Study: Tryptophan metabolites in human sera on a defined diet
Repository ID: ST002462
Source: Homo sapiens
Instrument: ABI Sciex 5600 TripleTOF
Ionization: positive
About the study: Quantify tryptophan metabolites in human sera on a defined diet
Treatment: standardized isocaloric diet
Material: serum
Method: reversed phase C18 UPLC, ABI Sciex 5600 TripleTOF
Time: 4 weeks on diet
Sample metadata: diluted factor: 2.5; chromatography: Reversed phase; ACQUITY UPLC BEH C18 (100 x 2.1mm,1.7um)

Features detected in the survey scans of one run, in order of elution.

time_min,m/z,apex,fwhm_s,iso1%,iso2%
3.34,132.975,1.6e2,18,-,-
3.34,258.913,1.4e2,9,-,-
3.34,155.097,1.4e2,25,-,-
3.34,198.097,1.3e2,16,-,-
3.34,372.145,1.3e2,18,-,-
3.34,97.072,1.3e2,18,-,-
3.34,86.066,1.3e2,28,-,-
3.34,128.118,1.1e2,18,-,-
3.34,163.129,1.0e2,28,-,-
3.34,103.965,9.7e1,14,-,-
3.34,102.021,9.6e1,41,-,-
3.34,87.050,9.5e1,28,-,-
3.34,68.998,9.0e1,34,-,-
3.34,200.150,7.6e1,21,-,-
3.34,79.004,7.2e1,69,-,-
3.34,108.053,7.0e1,51,-,-
3.34,94.072,6.9e1,69,-,-
3.34,123.090,6.8e1,14,-,-
3.34,169.101,5.3e1,16,-,-
3.34,122.069,4.5e1,28,-,-
3.34,83.092,3.7e1,23,-,-
3.38,139.088,3.1e2,14,-,-
3.38,197.148,2.9e2,14,-,-
3.38,369.392,2.2e2,18,-,-
3.38,371.143,2.1e2,18,-,-
3.38,241.278,2.1e2,57,-,-
3.38,145.063,2.0e2,44,-,-
3.38,111.089,8.1e1,41,-,-
3.38,85.034,6.1e1,25,-,-
3.38,81.023,5.7e1,62,-,-
3.38,151.089,5.6e1,18,-,-
3.41,210.945,6.2e2,16,-,-
3.41,177.966,3.3e2,21,-,-
3.41,127.050,2.9e2,30,-,-
3.41,158.131,2.9e2,18,-,-
3.41,141.082,2.5e2,7,-,-
3.41,465.496,2.4e2,18,-,-
3.41,142.950,2.3e2,14,-,-
3.41,136.934,2.3e2,21,-,-
3.41,101.067,2.2e2,9,-,-
3.41,98.991,2.0e2,23,-,-
3.41,159.976,2.0e2,28,-,-
3.41,161.985,1.9e2,14,-,-
3.41,351.344,1.8e2,7,-,-
3.41,193.141,1.6e2,23,-,-
3.41,83.056,1.5e2,14,-,-
3.41,95.093,1.3e2,21,-,-
3.41,160.112,1.3e2,14,-,-
3.41,180.120,1.3e2,11,-,-
3.41,270.310,1.2e2,14,-,-
3.41,155.123,8.7e1,14,-,-
3.41,99.957,8.2e1,11,-,-
3.41,223.087,8.1e1,14,-,-
3.41,160.977,7.9e1,21,-,-
3.41,219.129,7.5e1,14,-,-
3.41,230.971,7.1e1,14,-,-
3.41,161.113,4.9e1,14,-,-
3.45,170.098,5.3e2,7,12,-
3.45,270.918,1.7e2,23,-,-
3.45,111.053,1.6e2,16,-,-
3.45,154.138,6.7e1,37,-,-
3.45,121.111,3.9e1,14,-,-
3.49,313.177,2.5e2,28,-,-
3.49,212.996,2.1e2,23,-,-
3.49,187.078,1.9e2,37,-,-
3.49,152.083,1.8e2,18,-,-
3.49,180.084,1.7e2,14,-,-
3.49,202.127,1.6e2,9,-,-
3.49,138.068,1.5e2,9,-,-
3.49,392.332,1.4e2,21,-,-
3.49,182.979,1.4e2,21,-,-
3.49,170.132,1.3e2,16,-,-
3.49,202.972,1.3e2,28,-,-
3.49,90.954,1.2e2,16,-,-
3.49,125.070,1.2e2,11,-,-
3.49,234.115,1.1e2,25,-,-
3.49,135.092,1.0e2,16,-,-
3.49,288.932,8.5e1,23,-,-
3.49,279.191,7.7e1,41,-,-
3.49,178.141,6.7e1,41,-,-
3.49,154.063,6.2e1,14,-,-
3.49,172.994,5.9e1,32,-,-
3.49,82.020,5.9e1,25,-,-
3.49,189.029,5.5e1,28,-,-
3.49,88.082,4.2e1,14,-,-
3.53,194.100,5.7e2,9,-,-
3.53,144.115,1.6e2,23,-,-
3.53,304.183,1.1e2,14,-,-
3.53,139.124,7.1e1,39,-,-
3.57,104.078,7.7e1,46,-,-
3.57,105.079,5.9e1,28,-,-
3.57,158.169,5.0e1,74,-,-
3.61,146.074,2.4e2,11,-,-
3.61,239.176,1.3e2,21,-,-
3.61,371.148,1.3e2,25,-,-
3.61,327.114,9.7e1,18,-,-
3.61,153.106,7.4e1,32,-,-
3.61,369.357,5.0e1,16,-,-
3.61,215.150,4.9e1,21,-,-
3.61,97.109,4.0e1,28,-,-
3.61,137.107,3.4e1,18,-,-
3.64,121.039,6.0e2,14,-,-
3.64,236.965,1.9e2,14,-,-
3.68,72.086,8.1e2,14,-,-
3.68,118.096,6.0e2,85,-,-
3.68,335.163,1.1e2,39,-,-
3.68,223.085,5.3e1,23,-,-
3.68,150.140,4.5e1,32,-,-
3.72,166.102,3.6e2,9,-,-
3.72,172.150,1.4e2,16,-,-
3.72,117.970,1.4e2,9,-,-
3.72,181.067,9.5e1,18,-,-
3.72,109.037,4.3e1,14,-,-
3.76,132.114,2.3e2,14,-,-
3.76,121.075,2.0e2,18,-,-
3.76,150.070,1.4e2,16,-,-
3.76,107.057,1.2e2,14,-,-
3.76,59.052,1.2e2,39,-,-
3.76,95.056,1.2e2,37,-,-
3.76,238.971,7.0e1,11,-,-
3.84,181.104,7.2e2,9,-,-
3.84,239.114,6.7e2,11,-,-
3.84,163.091,3.6e2,14,-,-
3.84,195.122,3.2e2,14,-,-
3.84,354.355,5.4e1,16,-,-
3.84,232.931,4.5e1,14,-,-
3.87,213.135,7.7e2,7,-,-
3.87,353.356,6.9e2,11,-,-
3.87,288.931,3.2e2,14,-,-
3.87,128.077,1.8e2,9,-,-
3.87,197.108,1.8e2,21,-,-
3.87,113.069,1.5e2,23,-,-
3.87,129.065,1.5e2,16,-,-
3.87,132.077,1.2e2,85,-,-
3.87,142.978,1.1e2,11,-,-
3.87,309.877,1.0e2,14,-,-
3.87,227.162,9.5e1,18,-,-
3.87,133.112,8.7e1,18,-,-
3.87,83.056,8.6e1,18,-,-
3.87,178.106,7.6e1,18,-,-
3.87,88.082,5.9e1,30,-,-
3.87,225.981,5.7e1,25,-,-
3.87,85.947,4.7e1,18,-,-
3.87,111.126,3.5e1,41,-,-
3.91,111.053,1.4e2,9,-,-
3.91,109.073,1.3e2,23,-,-
3.91,197.936,9.7e1,25,-,-
3.91,172.009,9.2e1,48,-,-
3.91,134.083,6.4e1,30,-,-
3.95,210.945,4.1e2,21,-,-
3.95,137.072,2.7e2,9,-,-
3.95,158.096,2.6e2,12,-,-
3.95,146.074,2.6e2,9,-,-
3.95,148.108,2.3e2,7,-,-
3.95,123.065,2.2e2,41,-,-
3.95,136.934,2.2e2,23,-,-
3.95,110.971,2.1e2,12,-,-
3.95,275.917,2.0e2,23,-,-
3.95,140.105,2.0e2,32,-,-
3.95,212.997,1.8e2,9,-,-
3.95,107.093,1.4e2,21,-,-
3.95,101.972,1.4e2,18,-,-
3.95,297.289,1.4e2,14,-,-
3.95,124.097,1.4e2,39,-,-
3.95,197.149,1.2e2,7,-,-
3.95,258.126,1.1e2,11,-,-
3.95,139.054,1.1e2,9,-,-
3.95,155.096,1.0e2,21,-,-
3.95,115.063,9.9e1,14,-,-
3.95,221.175,8.6e1,23,-,-
3.95,169.115,7.5e1,14,-,-
3.95,117.065,6.9e1,18,-,-
3.95,135.056,6.7e1,16,-,-
3.95,116.982,5.0e1,18,-,-
3.99,64.001,9.9e1,32,-,-
3.99,149.073,9.3e1,21,-,-
3.99,227.963,7.6e1,37,-,-
3.99,138.991,7.3e1,60,-,-
3.99,163.129,5.9e1,9,-,-
3.99,56.015,4.5e1,94,-,-
4.03,182.099,2.8e2,16,-,-
4.03,197.099,1.0e2,23,-,-
4.03,200.108,8.6e1,18,-,-
4.03,111.973,8.1e1,39,-,-
4.07,61.044,5.5e2,28,-,-
4.07,160.112,1.2e2,28,-,-
4.07,74.065,8.2e1,21,-,-
4.07,53.847,7.6e1,64,-,-
4.07,184.116,5.7e1,85,-,-
4.07,171.120,5.4e1,23,-,-
4.10,137.073,6.0e2,7,-,-
4.10,95.094,5.3e2,11,-,-
4.10,81.075,4.3e2,11,-,-
4.10,69.050,3.7e2,14,-,-
4.10,56.052,2.9e2,16,-,-
4.10,72.084,2.7e2,11,-,-
4.10,131.980,2.2e2,23,-,-
4.10,102.099,1.9e2,23,-,-
4.14,195.083,7.7e2,7,-,-
4.14,115.049,3.0e2,14,-,-
4.14,127.086,2.1e2,28,-,-
4.14,351.342,1.4e2,39,-,-
4.14,132.975,1.2e2,23,-,-
4.14,238.964,1.1e2,16,-,-
4.14,202.128,9.8e1,25,-,-
4.14,146.072,8.0e1,34,-,-
4.14,201.098,7.6e1,48,-,-
4.14,130.170,6.7e1,30,-,-
4.14,119.967,3.9e1,25,-,-
4.18,103.965,8.3e1,30,-,-
4.22,141.104,5.5e2,16,-,-
4.22,157.100,1.6e2,11,-,-
4.22,105.078,1.4e2,14,-,-
4.22,100.940,8.3e1,44,-,-
4.22,83.945,6.4e1,37,-,-
4.26,135.093,1.9e2,21,-,-
4.26,201.131,1.5e2,14,-,-
4.26,101.067,1.0e2,16,-,-
4.26,154.102,9.1e1,25,-,-
4.26,122.070,4.6e1,23,-,-
4.30,117.945,7.9e2,62,-,-
4.30,153.105,7.5e2,11,-,-
4.30,113.972,5.0e2,55,-,-
4.30,136.074,4.9e2,32,-,-
4.30,98.969,4.9e2,34,-,-
4.30,391.331,4.5e2,9,-,-
4.30,220.135,3.5e2,9,-,-
4.30,236.965,3.1e2,74,-,-
4.30,239.263,3.0e2,23,-,-
4.30,159.978,2.7e2,51,-,-
4.30,239.114,2.7e2,9,-,-
4.30,465.502,2.7e2,21,-,-
4.30,341.127,2.6e2,21,-,-
4.30,279.125,2.3e2,21,-,-
4.30,371.358,2.3e2,11,-,-
4.30,369.397,2.3e2,12,-,-
4.30,153.140,2.2e2,14,-,-
4.30,151.125,2.1e2,14,-,-
4.30,218.133,2.1e2,21,-,-
4.30,179.086,1.9e2,14,-,-
4.30,143.048,1.8e2,23,-,-
4.30,170.134,1.7e2,34,-,-
4.30,175.993,1.6e2,18,-,-
4.30,135.957,1.6e2,16,-,-
4.30,96.052,1.5e2,21,-,-
4.30,193.104,1.4e2,11,-,-
4.30,113.116,1.4e2,28,-,-
4.30,383.340,1.3e2,14,-,-
4.30,219.089,1.2e2,14,-,-
4.30,131.131,1.1e2,23,-,-
4.30,123.126,1.0e2,7,-,-
4.30,358.236,9.8e1,18,-,-
4.30,125.977,8.6e1,34,-,-
4.30,101.949,8.3e1,53,-,-
4.30,79.060,7.3e1,53,-,-
4.30,255.258,6.6e1,16,-,-
4.30,108.970,6.4e1,14,-,-
4.30,132.014,5.8e1,78,-,-
4.30,97.961,5.6e1,18,-,-
4.30,116.938,5.6e1,30,-,-
4.33,111.089,3.4e2,9,-,-
4.33,126.974,2.5e2,64,-,-
4.33,194.101,1.9e2,18,-,-
4.33,212.994,7.5e1,34,-,-
4.33,124.050,7.0e1,62,-,-
4.33,130.019,4.8e1,34,-,-
4.37,115.950,8.1e1,46,-,-
4.37,141.081,5.7e1,16,-,-
4.37,148.950,5.5e1,32,-,-
4.41,107.058,5.1e2,9,-,-
4.41,126.065,2.3e2,14,-,-
4.41,234.117,1.5e2,14,-,-
4.41,143.094,1.5e2,12,-,-
4.41,201.028,1.3e2,14,-,-
4.41,140.000,1.1e2,76,-,-
4.41,153.068,1.0e2,28,-,-
4.41,197.932,1.0e2,14,-,-
4.41,230.126,9.1e1,32,-,-
4.41,152.084,7.1e1,14,-,-
4.41,165.109,6.9e1,28,-,-
4.41,188.145,5.7e1,18,-,-
4.41,127.064,5.4e1,11,-,-
4.41,181.950,5.3e1,37,-,-
4.41,137.144,5.3e1,18,-,-
4.41,129.983,4.6e1,25,-,-
4.45,161.028,1.4e2,101,-,-
4.45,258.124,1.2e2,30,-,-
4.45,115.097,1.0e2,18,-,-
4.45,223.121,8.9e1,9,-,-
4.45,243.909,8.8e1,18,-,-
4.45,196.932,7.1e1,23,-,-
4.45,133.040,7.0e1,44,-,-
4.45,135.129,6.6e1,18,-,-
4.45,171.097,6.2e1,14,-,-
4.45,121.111,5.5e1,57,-,-
4.45,139.126,5.4e1,18,-,-
4.45,100.119,5.2e1,21,-,-
4.53,182.134,4.0e2,11,-,-
4.53,125.107,1.8e2,14,-,-
4.53,99.957,6.4e1,55,-,-
4.56,180.117,7.0e2,7,-,-
4.56,158.131,3.8e2,14,-,-
4.56,227.152,1.4e2,18,-,-
4.60,95.093,3.5e2,11,-,-
4.60,97.974,3.4e2,37,-,-
4.60,155.121,2.8e2,14,-,-
4.60,137.108,2.6e2,23,-,-
4.60,234.112,2.1e2,37,-,-
4.60,122.974,1.5e2,28,-,-
4.60,191.956,1.4e2,44,-,-
4.60,94.072,1.3e2,16,-,-
4.60,147.092,1.2e2,9,-,-
4.60,93.076,1.0e2,7,-,-
4.60,199.126,1.0e2,9,-,-
4.60,158.017,8.3e1,87,-,-
4.60,125.997,8.0e1,21,-,-
4.60,85.947,6.9e1,32,-,-
4.60,217.883,6.8e1,41,-,-
4.60,70.996,5.6e1,21,-,-
4.60,161.113,5.4e1,48,-,-
4.60,223.931,5.3e1,7,-,-
4.60,68.998,4.9e1,14,-,-
4.64,125.071,2.0e2,18,-,-
4.64,171.165,1.8e2,16,-,-
4.64,97.072,7.9e1,28,-,-
4.64,158.097,6.5e1,69,-,-
4.64,170.099,6.1e1,28,-,-
4.64,111.126,5.3e1,21,-,-
4.64,202.129,4.9e1,23,-,-
4.68,195.121,6.6e2,12,-,-
4.68,213.133,6.5e2,23,-,-
4.68,153.104,6.2e2,12,-,-
4.68,177.108,4.2e2,18,-,-
4.68,116.117,2.2e2,9,-,-
4.68,371.144,1.8e2,12,-,-
4.68,358.243,1.7e2,14,-,-
4.68,313.179,1.5e2,28,-,-
4.68,305.189,1.2e2,23,-,-
4.68,191.124,9.8e1,62,-,-
4.68,336.169,8.1e1,7,-,-
4.68,185.005,5.1e1,28,-,-
4.72,120.091,5.6e2,9,-,-
4.72,126.102,6.7e1,25,-,-
4.72,102.063,5.3e1,16,-,-
4.76,175.134,2.2e2,21,-,-
4.76,195.139,1.0e2,25,-,-
4.76,384.345,9.7e1,18,-,-
4.76,155.020,7.7e1,34,-,-
4.79,141.104,3.8e2,25,-,-
4.79,95.093,3.6e2,9,-,-
4.79,120.054,3.2e2,9,-,-
4.79,203.073,2.7e2,34,-,-
4.79,234.007,2.4e2,9,-,-
4.79,351.345,1.3e2,21,-,-
4.79,355.150,1.1e2,18,-,-
4.79,172.993,8.4e1,76,-,-
4.79,160.978,5.8e1,41,-,-
4.83,88.046,8.1e2,9,-,-
4.83,245.162,6.0e2,11,-,-
4.83,353.356,2.5e2,25,-,-
4.83,225.981,1.6e2,16,-,-
4.83,172.008,1.4e2,23,-,-
4.83,262.885,1.4e2,23,-,-
4.83,209.961,1.3e2,32,-,-
4.83,108.089,1.2e2,46,-,-
4.83,179.089,1.1e2,16,-,-
4.83,241.910,1.1e2,9,-,-
4.83,200.147,1.0e2,14,-,-
4.83,115.949,6.6e1,32,-,-
4.83,114.066,6.6e1,37,-,-
4.83,133.041,6.1e1,23,-,-
4.83,108.053,6.0e1,53,-,-
4.83,111.970,5.9e1,14,-,-
4.83,162.012,4.7e1,28,-,-
4.87,177.073,7.8e1,32,-,-
4.87,74.064,5.1e1,23,-,-
4.87,135.129,4.7e1,18,-,-
4.87,91.512,4.5e1,78,-,-
4.91,391.328,4.0e2,32,-,-
4.91,143.047,1.8e2,28,-,-
4.91,113.044,1.5e2,34,-,-
4.91,137.077,1.0e2,30,-,-
4.91,104.079,8.9e1,14,-,-
4.91,413.314,8.9e1,28,-,-
4.91,143.947,7.0e1,14,-,-
4.91,103.963,5.1e1,14,-,-
4.95,171.117,3.0e2,37,-,-
4.95,55.937,2.2e2,21,-,-
4.95,59.053,8.3e1,90,-,-
4.99,352.351,8.1e2,51,-,-
4.99,143.971,5.3e2,18,-,-
4.99,151.088,5.0e2,9,-,-
4.99,208.965,4.7e2,62,-,-
4.99,155.122,3.8e2,14,-,-
4.99,225.281,3.6e2,16,-,-
4.99,141.000,3.5e2,9,-,-
4.99,149.106,3.4e2,23,-,-
4.99,99.977,3.2e2,34,-,-
4.99,117.968,3.2e2,25,-,-
4.99,123.091,3.1e2,9,-,-
